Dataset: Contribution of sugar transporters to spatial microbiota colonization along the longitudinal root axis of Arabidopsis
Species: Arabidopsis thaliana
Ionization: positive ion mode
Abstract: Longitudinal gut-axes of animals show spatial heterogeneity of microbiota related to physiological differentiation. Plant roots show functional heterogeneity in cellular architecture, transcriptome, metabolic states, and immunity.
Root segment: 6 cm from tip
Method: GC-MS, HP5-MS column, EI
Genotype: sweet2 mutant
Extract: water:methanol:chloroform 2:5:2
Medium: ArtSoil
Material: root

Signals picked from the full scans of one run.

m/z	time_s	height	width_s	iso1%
327.0	1148	7.6e3	2	29
505.2	1148	7.0e3	2	38
265.0	1148	6.0e3	2	-
325.0	1148	5.3e3	2	-
205.0	1148	4.9e3	3	-
416.0	1148	4.0e3	2	-
399.0	1148	3.9e3	2	36
145.0	1148	3.6e3	2	-
417.0	1148	3.0e3	2	33
577.2	1148	2.7e3	2	52
460.9	1148	2.6e3	2	-
325.9	1148	2.0e3	2	-
266.0	1148	2.0e3	2	-
248.9	1148	2.0e3	3	-
250.9	1148	1.7e3	2	-
535.0	1148	1.6e3	2	54
413.0	1148	1.5e3	2	33
462.0	1148	1.4e3	2	-
579.2	1148	1.4e3	2	45
339.0	1148	3.2e3	2	-
219.0	1148	2.1e3	3	-
150.0	1148	1.6e3	4	-
339.9	1148	1.3e3	2	-
74.1	1152	1.8e3	2	-
129.0	1155	3.0e3	2	-
217.1	1155	8.6e3	2	25
204.1	1155	7.6e3	2	-
205.0	1155	2.7e3	3	-
175.0	1155	1.8e3	2	-
206.0	1155	1.3e3	2	-
105.0	1159	1.4e3	38	-
91.0	1159	2.1e3	3	-
371.3	1160	2.9e3	2	37
179.0	1161	1.6e3	2	-
361.1	1167	1.8e3	2	-
221.1	1170	5.5e3	2	-
218.1	1170	3.4e3	2	-
295.1	1170	2.7e3	2	-
232.1	1170	2.6e3	2	25
187.0	1170	2.1e3	2	-
369.1	1170	1.5e3	2	-
222.0	1170	1.5e3	2	-
219.0	1170	1.3e3	3	-
186.1	1171	8.7e3	2	-
355.0	1171	1.8e3	2	-
345.1	1171	1.4e3	2	-
246.1	1171	2.6e3	2	27
145.0	1175	2.4e3	2	-
117.0	1175	5.8e3	2	15
132.0	1175	3.0e3	2	-
397.4	1175	2.8e3	2	33
230.1	1185	1.6e3	2	-
236.0	1185	1.4e3	2	26
129.0	1186	4.8e3	2	-
85.0	1197	3.4e3	2	-
140.0	1197	1.6e3	2	-
69.0	1197	1.2e4	2	-
145.1	1197	1.1e4	2	-
247.1	1197	1.0e4	2	20
306.1	1197	1.0e4	2	-
233.1	1197	9.0e3	2	-
163.0	1197	7.5e3	2	21
142.0	1197	7.3e3	2	-
227.1	1197	7.3e3	2	-
81.0	1197	7.2e3	2	-
127.0	1197	6.9e3	4	-
109.0	1197	6.6e3	2	-
113.0	1197	6.6e3	2	-
175.0	1197	6.2e3	2	-
141.0	1197	5.5e3	2	-
255.0	1197	5.3e3	2	-
132.0	1197	5.2e3	2	-
433.1	1197	5.1e3	2	36
161.0	1197	4.7e3	2	-
303.1	1197	4.5e3	2	-
153.0	1197	4.5e3	2	-
181.0	1197	4.1e3	2	-
318.1	1197	3.9e3	2	-
202.1	1197	3.6e3	2	-
249.0	1197	3.5e3	2	28
234.1	1197	3.2e3	2	-
464.2	1197	3.1e3	2	44
277.1	1197	3.1e3	2	-
373.1	1197	3.0e3	2	-
185.0	1197	2.8e3	2	-
275.0	1197	2.8e3	2	25
167.0	1197	2.7e3	2	-
256.0	1197	2.3e3	2	-
114.0	1197	1.8e3	2	-
579.1	1197	1.4e3	2	38
327.0	1198	1.2e4	2	34
450.2	1198	1.1e4	2	-
347.1	1198	1.1e4	2	36
232.1	1198	9.0e3	2	-
293.1	1198	9.0e3	2	26
101.0	1198	8.9e3	2	-
325.0	1198	8.8e3	2	36
241.1	1198	8.8e3	2	-
183.0	1198	8.4e3	2	17
279.1	1198	8.4e3	2	-
